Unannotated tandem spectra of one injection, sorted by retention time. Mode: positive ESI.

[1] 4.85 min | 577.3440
Peak m/z;int
65.9770;0.12
95.0719;0.17
123.0306;0.11
164.9105;0.10
172.0359;0.11
193.0170;0.12
196.0615;0.10
227.0461;0.16
249.9546;0.13
252.9019;0.13
256.8308;0.14
274.9221;0.13
317.6710;0.10
321.0459;0.12
321.1492;0.10
342.9753;0.11
377.1949;0.10
419.1316;0.10
430.9675;0.12
438.6567;0.10
448.7690;0.10
467.2703;0.10
470.2141;0.11
503.2867;0.16
505.9660;0.10
542.2404;0.10
552.5981;0.10
577.3436;1.00

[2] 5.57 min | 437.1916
Peak m/z;int
85.0537;0.11
107.0769;0.18
107.9153;0.13
108.0290;0.11
110.0907;0.10
122.9977;0.16
136.0743;0.12
138.0457;0.17
153.0527;0.10
158.0986;0.10
181.0910;0.13
184.1023;0.09
186.1310;0.08
189.1482;0.10
199.0629;0.10
202.1093;0.12
204.8259;0.14
210.1175;0.09
251.2013;0.09
267.1858;0.14
283.0944;0.13
298.9539;0.08
359.2493;0.15
367.0568;0.09
372.9147;0.13
405.1774;0.10
432.3809;0.08
437.1943;1.00

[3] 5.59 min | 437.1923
Peak m/z;int
80.9351;0.06
101.0474;0.05
107.0723;0.07
108.0765;0.04
109.0875;0.05
113.0136;0.07
119.0770;0.12
121.0782;0.06
137.0780;0.05
151.9945;0.05
166.0477;0.04
177.0500;0.05
185.0855;0.07
220.1030;0.04
230.9332;0.05
254.9805;0.06
268.0541;0.05
292.8875;0.05
303.1162;0.09
304.1285;0.06
384.2122;0.07
388.1461;0.06
391.2305;0.05
392.3204;0.04
399.1542;0.05
408.1961;0.04
418.0954;0.05
437.1930;1.00

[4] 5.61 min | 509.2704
Peak m/z;int
117.9874;0.06
124.8857;0.06
145.0918;0.06
155.9240;0.05
156.0282;0.06
168.9060;0.05
173.0704;0.05
203.0119;0.07
203.0374;0.06
203.1677;0.05
204.0528;0.06
215.1731;0.05
216.1804;0.05
231.9887;0.06
247.1689;0.08
259.0759;0.08
284.0417;0.07
295.1406;0.06
298.7203;0.05
339.0994;0.06
347.2121;0.05
347.3007;0.06
376.9602;0.06
391.0890;0.05
405.1734;0.07
406.8678;0.07
451.1187;0.07
509.2713;1.00

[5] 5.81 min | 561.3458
Peak m/z;int
95.0688;0.04
97.0877;0.03
109.0956;0.03
120.9862;0.04
121.0146;0.06
127.0298;0.05
138.1250;0.05
151.0741;0.04
161.1148;0.04
190.9925;0.04
193.0142;0.04
197.1237;0.04
242.9332;0.04
243.0571;0.05
265.0381;0.14
266.0358;0.04
309.1967;0.04
333.0241;0.03
335.1788;0.04
337.0985;0.04
374.7283;0.04
409.1319;0.04
446.8260;0.04
463.8008;0.03
473.0336;0.04
505.0546;0.04
559.2776;0.04
561.3497;1.00

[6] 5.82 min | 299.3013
Peak m/z;int
81.0513;0.05
97.0876;0.04
109.0852;0.04
112.0642;0.04
119.0759;0.05
121.0495;0.04
128.9594;0.04
130.0069;0.04
130.0590;0.04
141.0656;0.05
145.0388;0.04
147.0738;0.04
151.1473;0.05
160.0667;0.04
161.1205;0.04
165.0063;0.04
166.1267;0.05
170.1429;0.04
200.1438;0.04
243.2057;0.04
249.1192;0.04
269.9152;0.05
282.2736;1.00
282.3208;0.05
283.0321;0.04
283.2817;0.31
284.0230;0.05
284.2846;0.13

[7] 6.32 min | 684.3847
Peak m/z;int
98.0462;0.04
134.0869;0.08
137.0431;0.04
161.0874;0.04
163.0969;0.05
198.8526;0.05
204.1350;0.08
232.1276;0.17
233.1324;0.08
234.1222;0.09
248.1603;0.05
250.1352;0.10
256.8185;0.04
258.1440;1.00
258.1999;0.05
259.1479;0.18
276.1964;0.04
277.1535;0.05
310.1520;0.05
331.1660;0.05
343.1269;0.05
371.1497;0.04
449.2922;0.04
479.2833;0.12
507.2799;0.12
557.0850;0.04
557.3243;0.07
567.3063;0.11

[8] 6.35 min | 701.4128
Peak m/z;int
134.0848;0.07
161.0822;0.07
179.0953;0.08
187.1031;0.08
204.1306;0.08
205.1389;0.07
216.9467;0.09
232.1249;0.23
234.0643;0.09
250.1393;0.10
258.1414;1.00
259.1437;0.10
276.1582;0.07
319.1826;0.10
321.1904;0.08
346.2060;0.11
347.2203;0.11
349.2705;0.09
386.1979;0.11
396.0459;0.07
396.2240;0.10
424.6855;0.08
427.2411;0.17
436.0964;0.08
567.3069;0.20
602.7061;0.07
624.3673;0.07
635.2854;0.08

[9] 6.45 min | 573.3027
Peak m/z;int
96.9077;0.11
104.0959;0.11
119.0718;0.11
124.9880;0.12
135.0674;0.11
137.0455;0.11
155.0786;0.13
164.9250;0.16
171.1075;0.15
177.1533;0.13
184.1132;0.13
195.1112;0.12
195.1389;0.11
199.1419;0.15
208.1225;0.12
237.1586;0.11
248.7905;0.13
265.1843;0.11
273.2279;0.12
356.7707;0.13
381.1596;0.12
443.2286;0.12
453.2592;1.00
454.2702;0.29
486.2716;0.11
513.2935;0.23
514.2798;0.11
573.3015;0.69

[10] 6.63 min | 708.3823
Peak m/z;int
56.9300;0.12
96.9077;0.12
149.1089;0.10
158.8218;0.13
185.0935;0.13
215.1935;0.11
253.1521;0.12
258.1392;0.15
259.1419;0.16
265.0971;0.10
281.1243;0.09
348.2125;0.11
357.1497;0.12
358.1610;0.10
371.1508;0.14
372.1628;0.11
373.2255;0.14
388.2072;0.25
389.2097;0.16
389.2707;0.12
397.2800;0.11
413.2883;0.10
448.2899;0.12
485.0947;0.10
512.2427;0.12
549.2797;0.14
650.3522;0.13
708.3815;1.00

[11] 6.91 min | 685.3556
Peak m/z;int
143.0836;0.13
144.8669;0.14
154.8386;0.12
157.0904;0.18
171.1067;0.12
195.1109;0.12
209.1260;0.19
211.1411;0.12
223.1429;0.16
229.1196;0.13
241.1923;0.16
242.1998;0.16
251.1747;0.19
252.1727;0.12
261.1715;0.12
262.1590;0.16
271.2206;0.12
279.1708;0.16
297.1806;0.16
313.1739;0.13
347.2156;0.13
355.2199;0.17
367.2473;0.12
509.2536;0.21
510.2498;0.29
597.2985;0.17
598.3099;0.21
685.3527;1.00

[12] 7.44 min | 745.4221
Peak m/z;int
123.0637;0.08
137.0429;0.09
177.1053;0.08
184.0617;0.09
254.8214;0.14
276.1464;0.09
314.7709;0.22
319.0509;0.08
365.7813;0.14
365.8232;0.08
367.7805;0.14
369.7808;0.16
370.7385;0.22
372.7372;0.21
373.7667;0.10
374.7349;0.11
382.2891;0.11
384.2025;1.00
385.2077;0.33
386.2025;0.32
386.2382;0.08
388.2041;0.10
399.2842;0.08
406.1376;0.09
422.7812;0.15
424.7874;0.15
425.7359;0.12
427.7397;0.08

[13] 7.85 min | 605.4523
Peak m/z;int
115.0815;0.12
145.0917;0.09
148.1126;0.10
168.0260;0.11
196.8560;0.11
206.1224;0.08
239.0972;0.08
271.1418;0.10
293.1664;0.11
325.2072;1.00
326.2057;0.17
326.2750;0.12
337.1071;0.08
429.1872;0.10
434.6820;0.08
459.2146;0.09
461.2318;0.09
474.9988;0.09
490.6534;0.08
491.2127;0.09
499.2353;0.10
522.2239;0.08
533.1972;0.08
535.3614;0.09
545.2112;0.24
546.2319;0.11
548.2487;0.08
586.0057;0.08

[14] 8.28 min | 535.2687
Peak m/z;int
107.0392;0.04
146.0222;0.04
150.0854;0.04
178.0272;0.04
180.9810;0.04
239.2383;0.04
252.0491;0.04
297.7276;0.04
318.7740;0.04
419.2254;0.06
422.2367;0.04
433.1907;0.04
435.2480;0.09
436.2525;0.07
447.2207;0.08
476.2658;0.04
502.5914;0.04
505.3582;0.04
506.2292;0.04
507.2755;0.13
507.3410;0.04
508.2719;0.06
515.2454;0.09
516.2345;0.07
520.2581;0.04
520.4123;0.04
533.2613;0.04
535.2692;1.00

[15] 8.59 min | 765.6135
Peak m/z;int
120.0850;0.14
135.0698;0.15
184.0663;0.25
188.0181;0.14
198.8567;0.13
254.8166;0.20
301.1891;0.14
312.7731;0.13
313.0509;0.16
314.7697;0.21
314.8155;0.16
335.2414;0.14
372.7307;0.16
396.2364;0.14
402.2970;0.39
402.3616;0.13
403.3147;0.25
431.1214;0.14
432.6871;0.18
446.6841;0.16
447.7939;0.15
479.3419;0.13
546.6438;0.14
548.6099;0.27
550.6076;0.27
606.5677;0.17
608.5763;0.21
765.6111;1.00

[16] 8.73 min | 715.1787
Peak m/z;int
79.0362;0.27
131.0749;0.28
152.0586;0.32
184.0603;0.31
273.8202;0.27
290.1525;0.28
292.0145;0.29
312.7876;0.35
343.0063;0.31
352.2816;0.82
396.1183;0.37
411.3521;0.40
490.2101;0.27
518.2536;0.27
531.4651;0.30
576.2364;0.27
587.2255;0.35
637.1440;0.57
638.1525;0.34
639.1447;1.00
640.1365;0.56
665.1398;0.37
667.1335;0.38
697.1600;0.84
698.1675;0.35
699.1744;0.89
700.1689;0.47
701.1726;0.31

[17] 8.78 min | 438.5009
Peak m/z;int
121.9264;0.11
144.9986;0.11
157.1653;0.11
163.1047;0.09
179.0743;0.08
192.1155;0.11
196.8563;0.08
205.0367;0.09
211.0466;0.08
214.2419;0.10
242.2804;0.10
243.2096;0.07
251.1290;0.08
254.8126;0.09
262.0830;0.08
270.3114;0.08
284.9674;0.07
286.8296;0.10
289.1303;0.14
295.1921;0.11
298.2741;0.10
315.2354;0.10
342.6930;0.09
353.1903;0.08
358.1690;0.08
366.0257;0.10
390.9203;0.09
438.4995;1.00

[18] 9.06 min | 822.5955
Peak m/z;int
92.0840;0.37
129.0454;0.39
184.0640;1.00
194.9999;0.39
207.1396;0.41
210.9682;0.46
224.0058;0.54
225.0080;0.39
234.0277;0.55
235.0659;0.54
286.8829;0.48
288.8628;0.50
390.6838;0.46
395.3419;0.41
431.2776;0.43
447.8689;0.39
457.2018;0.46
472.1176;0.40
491.0099;0.45
519.2616;0.37
519.7872;0.40
534.8094;0.41
536.6130;0.39
538.2628;0.43
590.0933;0.43
623.2874;0.38
733.2952;0.39
801.5861;0.39

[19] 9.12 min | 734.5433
Peak m/z;int
82.9275;0.28
89.0455;0.26
220.0795;0.29
227.1455;0.24
244.8460;0.29
248.8909;0.23
256.8192;0.48
256.9557;0.23
265.9168;0.23
309.8162;0.27
349.9472;0.26
354.9032;0.41
356.9208;0.25
357.8687;0.45
361.2726;0.32
364.8123;0.43
409.3457;0.27
420.7662;0.24
428.6770;0.23
446.6586;0.26
467.3101;0.27
504.1851;0.27
536.5077;0.24
537.1664;0.26
617.3271;0.30
700.1694;0.30
704.2097;0.28
734.5404;1.00

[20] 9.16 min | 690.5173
Peak m/z;int
184.0672;0.26
194.9500;0.26
197.0625;0.21
198.8582;0.21
206.0796;0.28
226.9836;0.24
229.2144;0.26
242.8480;0.23
256.8791;0.25
301.0749;0.24
326.7277;0.25
342.7809;0.32
350.1256;0.26
352.1408;0.21
353.2646;0.26
355.0603;0.26
360.3137;0.34
361.3169;0.26
372.7380;0.21
435.3289;0.24
496.7001;0.22
538.9275;0.22
543.0796;0.25
573.1469;0.21
629.4370;0.23
631.5184;0.21
687.2401;0.23
690.5180;1.00

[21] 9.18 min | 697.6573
Peak m/z;int
117.0841;0.09
163.1424;0.12
169.0892;0.10
188.0477;0.08
207.1367;0.09
231.1442;0.09
233.1617;0.08
246.9716;0.10
256.8214;0.09
266.8378;0.07
280.8374;0.06
284.8191;0.08
337.0995;0.08
338.3269;0.08
348.1268;0.11
359.2977;0.13
360.1347;0.08
360.3193;1.00
361.3277;0.66
362.3284;0.11
363.2159;0.08
419.3232;0.07
499.2014;0.06
506.5836;0.06
541.1998;0.07
543.1762;0.08
615.2209;0.07
695.1382;0.10

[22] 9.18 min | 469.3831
Peak m/z;int
132.0905;0.08
149.1231;0.07
169.0737;0.06
173.0806;0.05
184.8797;0.06
188.0123;0.06
196.8586;0.07
200.8505;0.08
252.1281;0.06
256.8165;0.08
269.0310;0.06
271.1284;0.04
273.7172;0.04
285.1178;0.05
302.2520;0.09
322.1441;0.06
350.9775;0.04
354.1540;0.07
379.1938;0.05
382.0832;0.06
388.1847;0.04
415.2017;0.04
428.2731;0.05
464.7816;0.04
466.5291;0.11
467.2234;0.04
467.5403;0.17
469.3836;1.00

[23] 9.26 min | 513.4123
Peak m/z;int
80.9352;0.08
138.9981;0.10
151.0011;0.10
185.8844;0.06
186.0362;0.08
191.0946;0.10
196.8550;0.08
223.9987;0.08
231.0542;0.06
238.9193;0.10
242.8431;0.10
272.7879;0.06
302.8093;0.12
312.2846;0.08
329.1544;0.07
332.9994;0.08
334.1649;0.08
366.8590;0.06
367.6857;0.07
371.1550;0.07
374.9985;0.11
381.7888;0.07
393.3136;0.07
397.2698;0.07
400.1556;0.06
401.3375;0.06
508.7795;0.06
513.4107;1.00

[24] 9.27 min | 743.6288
Peak m/z;int
114.9900;0.12
184.0621;0.14
184.8829;0.15
242.8502;0.14
299.1434;0.14
302.0523;0.12
314.7771;0.30
336.3198;0.12
362.8271;0.20
365.7893;0.14
366.8119;0.20
367.1220;0.13
367.7747;0.41
369.7750;0.24
370.7335;0.16
372.7354;0.28
373.8601;0.13
374.7361;0.15
380.3134;0.29
398.3167;0.14
401.1904;0.13
439.3890;0.13
441.3990;0.13
452.7971;0.12
480.7314;0.12
490.1920;0.12
533.0467;0.14
743.6309;1.00

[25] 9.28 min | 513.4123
Peak m/z;int
80.9352;0.12
115.0582;0.10
125.0592;0.09
133.0833;0.08
142.8854;0.08
147.0093;0.10
166.0940;0.08
184.8752;0.10
185.8817;0.08
196.0622;0.07
196.8647;0.09
197.0684;0.19
200.8539;0.12
204.0642;0.11
209.0701;0.19
217.0701;0.08
242.8502;0.07
257.1281;0.07
265.0911;0.08
265.9301;0.09
281.1214;0.09
351.1572;0.11
355.2481;0.08
366.0943;0.10
396.2722;0.09
435.3794;0.07
470.1597;0.08
513.4122;1.00

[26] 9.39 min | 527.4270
Peak m/z;int
82.9310;0.09
137.1317;0.09
138.8915;0.09
162.8940;0.07
168.0288;0.09
176.0253;0.06
203.9848;0.07
209.1304;0.09
217.0495;0.07
233.0195;0.11
258.8266;0.08
261.8545;0.08
267.1047;0.07
271.1089;0.10
293.9263;0.09
307.1453;0.06
327.1989;0.08
338.0974;0.07
351.1496;0.09
370.1408;0.07
381.2956;0.09
413.1959;0.08
413.2726;0.08
427.4475;0.10
516.2092;0.09
520.1234;0.06
525.2772;0.08
527.4268;1.00

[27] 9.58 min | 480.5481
Peak m/z;int
85.0895;0.08
105.0554;0.06
133.0738;0.06
140.8938;0.05
144.9289;0.05
145.0869;0.06
162.9800;0.05
163.0942;0.06
168.0697;0.08
170.1119;0.05
184.8717;0.08
190.0322;0.06
196.8587;0.04
224.0101;0.05
225.9812;0.04
237.1369;0.04
242.8403;0.06
253.0359;0.05
257.2518;0.04
257.2773;0.05
269.8894;0.07
325.0157;0.05
337.1085;0.11
337.2456;0.10
367.2087;0.05
397.2414;0.06
463.2659;0.04
480.5482;1.00

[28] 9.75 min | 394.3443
Peak m/z;int
114.9302;0.05
119.0719;0.04
134.0865;0.40
135.0976;0.06
146.0851;0.06
151.0060;0.06
171.0704;0.04
172.0990;0.05
176.9762;0.05
184.0782;0.07
199.0631;0.04
206.0571;0.05
213.1108;0.06
249.1420;0.06
251.1603;0.06
252.1476;0.05
263.1300;0.05
265.8943;0.04
280.1123;0.06
322.2516;0.10
323.2529;0.08
327.1451;0.04
330.3963;0.06
335.2451;0.05
335.2742;0.05
336.2613;0.08
392.2066;0.07
394.3436;1.00

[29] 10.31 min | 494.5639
Peak m/z;int
80.9314;0.04
85.0847;0.04
107.9605;0.04
138.0524;0.03
141.0774;0.04
147.0039;0.04
150.0908;0.05
162.9899;0.04
169.0219;0.04
170.0443;0.05
208.0904;0.03
212.0840;0.04
217.0489;0.04
232.0578;0.03
241.2719;0.05
242.2838;0.05
249.0188;0.04
265.7768;0.03
266.3280;0.05
270.3019;0.04
271.3191;0.04
272.0521;0.03
307.1827;0.04
320.8072;0.04
331.2485;0.04
380.6581;0.04
441.7893;0.04
494.5634;1.00

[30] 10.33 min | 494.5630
Peak m/z;int
80.9350;0.04
85.0939;0.05
96.9095;0.04
104.0004;0.04
124.0769;0.05
137.0894;0.05
142.0852;0.05
147.0450;0.04
150.0544;0.05
157.0777;0.04
176.0486;0.05
182.9951;0.04
203.0626;0.04
205.1073;0.04
224.9005;0.04
270.0950;0.04
270.3108;0.07
271.0007;0.05
271.3248;0.04
283.0805;0.05
288.1569;0.04
293.9221;0.05
304.9208;0.04
311.2939;0.04
324.2025;0.05
365.1581;0.04
489.4339;0.04
494.5640;1.00

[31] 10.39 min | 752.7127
Peak m/z;int
80.9334;0.14
89.0437;0.16
137.0433;0.14
138.1510;0.15
159.9867;0.16
196.8565;0.14
258.8075;0.23
282.2758;0.14
314.7781;0.21
372.7369;0.22
374.7319;0.31
376.7264;0.19
425.7335;0.28
427.7379;0.35
428.6984;0.35
429.7355;0.32
430.6940;1.00
432.6909;0.73
434.6892;0.43
483.7029;0.35
485.7016;0.27
486.6629;0.32
487.6897;0.21
488.6573;0.49
490.6506;0.27
538.7009;0.14
539.6530;0.23
541.6692;0.15

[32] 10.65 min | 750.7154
Peak m/z;int
138.8951;0.12
221.1279;0.13
254.8167;0.25
269.8541;0.10
289.0594;0.10
330.8121;0.11
367.7774;0.10
372.7346;0.42
374.7350;0.32
376.7288;0.28
416.7191;0.10
419.1656;0.10
427.7388;0.24
428.6952;0.53
429.7385;0.25
430.6935;1.00
432.6959;0.53
432.7950;0.11
434.6865;0.23
483.7009;0.36
484.7421;0.11
485.6944;0.20
485.7788;0.10
486.6560;0.27
488.6590;0.11
533.7263;0.10
612.3986;0.11
617.1204;0.10

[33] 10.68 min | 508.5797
Peak m/z;int
124.9258;0.13
138.8997;0.11
147.0075;0.15
151.0011;0.14
151.9999;0.10
170.9508;0.11
175.1007;0.11
196.8590;0.13
254.2765;0.11
256.2902;0.21
256.8111;0.13
261.1344;0.13
270.2688;0.15
274.1093;0.10
282.2723;0.15
328.1417;0.12
329.1471;0.10
337.1038;0.10
343.2119;0.10
344.1849;0.12
363.0689;0.10
384.1735;0.10
398.1697;0.11
404.1540;0.10
471.2764;0.12
505.3371;0.11
506.4638;0.10
508.5748;1.00

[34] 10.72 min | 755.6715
Peak m/z;int
139.1459;0.13
146.0947;0.13
254.8147;0.67
258.8097;0.14
362.2400;0.15
372.7375;0.29
374.7315;0.31
376.7316;0.19
427.7354;0.22
427.7724;0.18
428.7016;0.18
428.7803;0.16
429.7311;0.43
430.6937;0.62
432.6931;0.94
434.6906;0.70
436.6741;0.24
481.6995;0.15
484.7059;0.14
485.6889;0.21
486.6609;0.45
487.6805;0.23
488.6526;0.93
490.6518;1.00
519.2423;0.13
544.6246;0.21
546.1329;0.15
546.6130;0.26

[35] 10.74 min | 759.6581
Peak m/z;int
196.8572;0.32
198.8512;0.24
203.0631;0.15
254.8223;0.26
256.8144;0.20
258.8177;0.18
326.1606;0.14
370.7394;0.15
376.7336;0.16
386.7182;0.14
428.7031;0.15
430.6895;0.49
432.6924;0.90
434.6841;0.35
447.0665;0.15
459.1940;0.14
488.6566;0.56
489.6748;0.18
490.6509;1.00
492.7126;0.16
543.6648;0.22
544.6205;0.27
546.6141;0.65
548.6093;0.57
550.6146;0.20
587.5475;0.17
604.5668;0.17
757.3701;0.15

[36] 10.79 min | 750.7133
Peak m/z;int
198.8575;0.19
234.8655;0.12
254.8164;0.23
256.8183;0.21
258.8074;0.14
277.1229;0.13
327.1383;0.11
358.7642;0.11
367.7765;0.11
370.7396;0.32
371.7748;0.15
372.7367;0.44
374.7343;0.51
376.7318;0.13
425.7408;0.13
427.7303;0.37
428.6982;0.31
428.7890;0.11
429.7314;0.42
430.6929;1.00
432.6924;0.92
434.6954;0.32
462.8568;0.14
483.6929;0.23
485.6980;0.18
486.6577;0.19
488.6565;0.14
538.7003;0.14

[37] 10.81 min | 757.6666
Peak m/z;int
110.0990;0.13
198.8562;0.17
223.9419;0.12
239.1557;0.11
247.0344;0.12
254.8168;0.40
256.8180;0.25
258.8095;0.16
314.7719;0.13
372.7366;0.23
374.7278;0.26
381.7496;0.21
428.6948;0.39
430.6937;0.32
432.6942;0.19
432.7405;0.15
434.6864;0.34
436.6849;0.19
438.7741;0.13
485.6965;0.18
486.6568;0.26
487.6921;0.14
488.6558;0.66
490.6545;1.00
492.7052;0.12
544.6185;0.30
546.6125;0.24
548.6075;0.12

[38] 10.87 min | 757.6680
Peak m/z;int
125.0727;0.12
138.8929;0.15
198.8812;0.12
254.8135;0.26
256.8212;0.13
291.2067;0.13
312.7913;0.13
332.7534;0.11
372.7349;0.25
374.7325;0.17
376.7235;0.17
378.7271;0.11
428.6973;0.23
430.7013;0.19
432.6916;0.28
434.6894;0.50
436.6844;0.26
439.0045;0.12
485.7015;0.17
486.6541;0.14
488.6555;0.74
489.6821;0.12
490.6537;1.00
492.6501;0.66
544.6159;0.34
545.6472;0.15
546.6192;0.24
626.2460;0.12

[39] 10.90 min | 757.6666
Peak m/z;int
82.9329;0.20
142.8927;0.18
149.0145;0.19
196.8650;0.22
254.8177;0.26
256.8197;0.45
258.8153;0.23
312.7778;0.18
316.7698;0.20
385.7461;0.18
428.6995;0.31
430.6953;0.41
430.7446;0.19
432.6910;0.35
434.6880;0.33
436.6869;0.20
486.6517;0.55
488.6558;0.87
490.6526;1.00
522.6528;0.19
539.6539;0.17
544.6174;0.25
545.6573;0.17
546.6110;0.64
548.6108;0.32
578.3621;0.18
599.6224;0.18
635.1221;0.18

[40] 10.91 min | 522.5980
Peak m/z;int
80.9319;0.05
103.9949;0.08
120.9628;0.03
123.0291;0.03
124.0700;0.03
135.0125;0.04
138.8979;0.03
143.1021;0.04
146.0375;0.03
147.0027;0.03
174.0005;0.03
215.9913;0.03
233.0659;0.03
235.0946;0.03
241.0975;0.04
270.3097;0.05
284.3010;0.03
288.9420;0.04
291.1596;0.04
298.3458;0.04
343.1138;0.03
406.2162;0.03
461.9515;0.03
470.2689;0.03
499.6086;0.04
505.5758;0.03
520.5850;0.05
522.5989;1.00

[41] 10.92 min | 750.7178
Peak m/z;int
135.1073;0.12
190.1127;0.11
240.8383;0.09
254.8208;0.17
256.8161;0.29
312.7750;0.10
314.7733;0.14
320.7666;0.10
372.7352;0.23
374.7354;0.50
376.7357;0.17
402.1597;0.09
426.7818;0.18
427.7347;0.27
428.6987;0.54
429.7379;0.12
430.7002;1.00
431.1147;0.12
432.6953;0.42
434.6907;0.19
483.7005;0.18
485.6970;0.27
486.6512;0.23
487.6952;0.10
488.6537;0.25
489.0894;0.10
539.6963;0.10
585.4504;0.09

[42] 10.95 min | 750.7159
Peak m/z;int
157.0961;0.13
187.0795;0.12
189.0561;0.12
251.1267;0.13
254.8231;0.15
256.8178;0.14
295.1487;0.12
313.1540;0.14
316.7764;0.16
370.7888;0.22
372.7365;0.29
372.7720;0.20
374.7322;0.39
376.7284;0.28
378.7251;0.12
425.7414;0.15
427.7368;0.23
428.6985;0.53
429.7348;0.35
430.6966;0.93
432.6929;1.00
434.6869;0.28
483.6954;0.23
485.6989;0.18
486.6590;0.30
488.6597;0.27
535.7188;0.12
538.6964;0.18

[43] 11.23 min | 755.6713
Peak m/z;int
196.8546;0.11
225.1218;0.13
242.8399;0.13
254.8196;0.31
256.8521;0.13
258.8131;0.19
279.9294;0.12
280.8547;0.12
314.1740;0.15
318.9488;0.13
370.7372;0.21
372.7378;0.18
374.7367;0.52
428.6934;0.27
430.6933;0.25
432.6925;0.78
434.6866;0.48
436.6875;0.16
487.6867;0.16
488.2924;0.12
488.6553;1.00
489.6945;0.16
490.6500;0.59
493.2246;0.13
544.6160;0.14
546.6168;0.28
573.1714;0.12
577.4388;0.12

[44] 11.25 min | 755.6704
Peak m/z;int
137.0252;0.16
140.8958;0.15
142.8906;0.22
146.0472;0.13
149.0391;0.14
254.8197;0.18
256.8181;0.52
258.8163;0.18
314.7701;0.26
348.9381;0.14
370.7363;0.15
374.7400;0.19
428.6959;0.32
430.6995;0.32
432.6950;0.63
434.6931;0.64
436.6919;0.22
483.6988;0.18
485.6934;0.38
486.6595;0.56
487.6955;0.18
488.6571;0.81
490.6519;1.00
492.6546;0.32
494.6611;0.16
544.6188;0.30
548.6125;0.16
641.0438;0.14

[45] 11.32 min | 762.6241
Peak m/z;int
62.9869;0.20
170.0788;0.21
196.8577;0.29
198.8629;0.23
254.8190;0.77
258.8164;0.22
273.8432;0.20
286.8333;0.20
314.7694;0.19
316.7737;0.20
359.0240;0.19
360.8267;0.20
372.7354;0.20
387.7436;0.20
428.7032;0.20
430.6930;0.32
432.6955;0.78
434.6984;0.30
434.7536;0.21
488.6509;0.30
490.6514;1.00
492.6501;0.45
546.6156;0.43
548.6100;0.79
550.6122;0.51
554.5905;0.20
604.5712;0.23
606.5609;0.27

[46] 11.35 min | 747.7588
Peak m/z;int
121.0961;0.12
138.8930;0.20
162.9858;0.12
216.9241;0.12
223.8624;0.12
256.8139;0.14
280.1462;0.12
314.7762;0.14
367.7815;0.22
369.7744;0.20
370.7380;0.32
370.7937;0.18
371.7740;0.25
372.7364;0.46
374.7315;1.00
376.7290;0.23
423.7389;0.14
425.7380;0.18
427.7351;0.65
428.6988;0.40
429.7269;0.13
430.6986;0.54
432.6942;0.22
477.7818;0.20
478.7428;0.14
483.7051;0.16
537.7370;0.12
549.4513;0.12

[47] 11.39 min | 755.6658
Peak m/z;int
135.1319;0.15
185.0610;0.15
228.1229;0.16
254.8167;0.36
256.8153;0.48
258.8135;0.24
260.8064;0.19
314.7734;0.26
316.7784;0.16
370.7403;0.20
374.7292;0.24
375.9300;0.14
376.7411;0.24
428.7020;0.37
430.6916;0.73
432.6888;0.76
434.6838;0.30
473.0553;0.15
485.6844;0.22
486.6565;0.50
487.6877;0.21
488.6512;1.00
489.6804;0.24
511.5623;0.14
543.6562;0.18
544.6207;0.34
546.6116;0.29
548.5967;0.20

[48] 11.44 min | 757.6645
Peak m/z;int
196.8540;0.28
222.8755;0.19
254.8191;0.14
256.8119;0.24
258.8124;0.18
312.7782;0.33
316.7929;0.18
334.7503;0.15
360.9737;0.15
370.7415;0.15
372.7321;0.32
374.7317;0.15
376.7214;0.22
430.6972;0.44
432.6934;0.92
434.6858;0.44
436.6697;0.16
436.6967;0.14
485.6984;0.15
486.6558;0.21
487.6859;0.19
488.6588;0.40
489.6880;0.14
490.6530;1.00
492.6505;0.62
544.6318;0.23
546.6164;0.39
548.6150;0.41

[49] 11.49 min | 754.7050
Peak m/z;int
108.0723;0.19
151.1378;0.19
185.8651;0.19
196.8540;0.28
219.1072;0.21
222.1278;0.20
255.1132;0.20
256.8137;0.57
258.8136;0.30
299.0569;0.21
372.7407;0.26
374.7282;0.59
376.7251;0.34
430.6913;0.91
430.7701;0.22
432.6952;0.97
434.6867;0.54
434.7732;0.25
486.6532;0.33
486.7291;0.23
487.7515;0.22
488.6546;1.00
488.7530;0.20
490.6526;0.91
540.6963;0.22
543.6518;0.18
544.6243;0.20
546.6180;0.21

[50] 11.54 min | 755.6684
Peak m/z;int
102.0534;0.14
190.0165;0.13
211.0412;0.14
233.0192;0.13
242.8598;0.13
254.8205;0.30
258.8117;0.16
289.1782;0.16
291.1931;0.12
355.8972;0.16
370.7387;0.19
374.7301;0.31
378.7342;0.16
385.7482;0.14
428.6944;0.18
430.6956;0.30
432.6935;0.53
434.6923;0.48
436.6855;0.26
449.2094;0.14
483.6952;0.14
485.7115;0.13
486.6579;0.49
487.6962;0.15
488.6546;1.00
489.6905;0.15
490.6531;0.46
546.6107;0.30

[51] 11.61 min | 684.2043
Peak m/z;int
95.0361;0.16
151.9971;0.15
167.0473;0.23
209.0257;0.16
221.0763;0.41
222.0715;0.16
222.9913;0.15
223.0536;0.16
225.0354;0.21
239.0920;0.42
254.8179;0.19
299.0582;0.26
300.1242;0.17
306.9366;0.16
340.9835;0.17
341.0140;0.27
343.9934;0.16
355.0654;0.35
356.0709;0.23
357.0628;0.15
359.0240;1.00
360.0320;0.28
429.0911;0.52
431.0921;0.21
459.9912;0.15
489.0474;0.20
490.6544;0.19
608.4058;0.16

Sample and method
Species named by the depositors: Porites
Instrument: maXis
This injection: method: maXis QTOF
Title: Coral Interface Metabolomics
